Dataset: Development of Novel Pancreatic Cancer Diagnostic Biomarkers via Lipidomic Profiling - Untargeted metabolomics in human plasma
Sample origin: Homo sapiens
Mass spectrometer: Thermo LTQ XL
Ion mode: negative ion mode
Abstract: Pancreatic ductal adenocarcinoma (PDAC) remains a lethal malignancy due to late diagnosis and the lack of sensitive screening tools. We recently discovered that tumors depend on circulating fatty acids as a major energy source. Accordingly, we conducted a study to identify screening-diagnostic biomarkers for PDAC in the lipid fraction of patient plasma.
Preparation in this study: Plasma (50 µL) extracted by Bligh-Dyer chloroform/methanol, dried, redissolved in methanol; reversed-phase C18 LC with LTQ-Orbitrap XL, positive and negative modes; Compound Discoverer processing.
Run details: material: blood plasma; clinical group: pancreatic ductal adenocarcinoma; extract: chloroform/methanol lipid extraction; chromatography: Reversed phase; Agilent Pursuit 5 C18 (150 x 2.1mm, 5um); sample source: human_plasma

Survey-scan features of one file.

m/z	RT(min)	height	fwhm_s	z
774.524	6.39	2.2e4	7	-
744.559	6.47	2.1e4	6	-
800.539	6.49	3.8e4	7	1
172.966	6.52	1.1e4	10	-
218.971	6.53	1.6e4	16	-
128.974	6.53	1.5e4	11	-
115.151	6.53	8.9e3	9	-
824.539	6.55	6.2e4	9	1
850.554	6.62	9.7e3	5	-
115.154	6.63	8.1e3	10	-
826.555	6.65	3.5e4	5	1
815.548	6.69	9.6e3	7	-
747.561	6.74	2.1e5	9	1
850.556	6.87	6.2e4	9	1
773.577	6.92	1.7e4	7	-
776.540	6.93	1.3e4	7	1
582.507	6.98	3.3e4	8	1
826.555	7.00	7.7e4	8	1
803.560	7.09	4.6e4	14	-
102.975	7.16	4.2e4	13	-
802.555	7.17	9.8e4	14	-
804.562	7.19	1.2e4	13	-
115.178	7.27	7.4e3	10	-
128.974	7.30	6.1e4	4	-
828.571	7.30	5.3e4	19	1
250.144	7.30	2.7e4	4	-
218.971	7.30	2.4e4	7	-
172.966	7.30	1.7e4	7	-
852.572	7.36	1.3e4	4	-
722.509	7.42	1.5e5	6	1
495.322	7.42	6.7e4	12	1
469.323	7.42	5.0e4	11	-
343.993	7.49	4.4e4	13	-
112.985	7.50	2.5e6	5	1
748.524	7.50	1.3e5	7	1
584.522	7.50	2.2e4	4	-
129.975	7.53	2.5e4	5	-
140.994	7.54	8.0e4	12	-
180.972	7.55	8.1e4	8	-
157.011	7.55	4.8e4	7	-
581.523	7.55	4.8e4	6	-
248.959	7.55	4.5e4	6	-
698.509	7.55	4.3e4	6	-
139.007	7.55	1.9e4	9	-
110.984	7.56	4.3e4	10	-
128.974	7.57	3.2e4	5	-
786.561	7.60	1.6e4	3	-
812.576	7.61	2.6e4	6	1
816.570	7.64	1.5e4	6	-
775.592	7.67	6.2e4	7	1
838.592	7.67	1.1e4	4	-
878.587	7.74	1.9e4	8	1
778.556	7.74	1.9e4	7	1
804.572	7.83	9.6e4	11	1
250.144	7.98	1.0e4	45	-
854.588	8.00	5.4e4	9	1
218.971	8.04	8.2e3	11	-
172.966	8.04	6.2e3	4	-
145.736	8.09	5.7e3	8	-
115.150	8.14	6.6e3	9	-
102.975	8.16	2.5e4	10	-
215.009	8.16	4.0e3	4	-
830.586	8.19	9.3e4	19	1
774.540	8.29	7.0e3	4	-
118.992	8.35	1.5e4	139	-
316.946	8.38	2.5e4	7	-
248.959	8.39	7.4e4	8	-
750.540	8.47	2.6e4	9	1
857.607	8.51	3.1e4	14	-
250.144	8.51	9.1e3	10	-
764.576	8.51	8.9e3	4	-
139.007	8.54	8.3e3	54	-
856.603	8.59	5.8e4	14	-
790.592	8.63	1.3e4	12	-
609.554	8.69	1.2e4	4	-
384.933	8.72	1.7e4	8	-
726.540	8.72	1.4e4	5	-
238.931	8.72	9.8e3	4	-
248.959	8.74	1.3e5	14	-
180.972	8.74	1.0e5	17	-
316.946	8.74	5.7e4	11	-
174.955	8.75	1.3e4	10	-
102.957	8.77	1.6e4	11	-
113.989	8.77	1.1e4	16	-
157.011	8.78	2.4e4	17	-
840.606	8.78	1.2e4	5	-
162.982	8.83	2.3e4	202	-
218.971	8.83	1.9e4	67	-
172.966	8.83	1.2e4	64	-
803.624	8.91	6.7e4	11	1
829.640	8.93	3.2e4	22	1
806.587	9.00	9.7e3	4	-
832.602	9.08	4.5e4	14	1
855.655	9.20	5.1e4	18	1
638.570	9.24	1.4e4	6	-
139.006	9.41	8.8e3	7	-
858.618	9.49	1.1e4	8	-
170.944	9.49	9.8e3	7	-
452.921	9.50	1.0e4	10	-
664.585	9.50	1.0e4	5	-
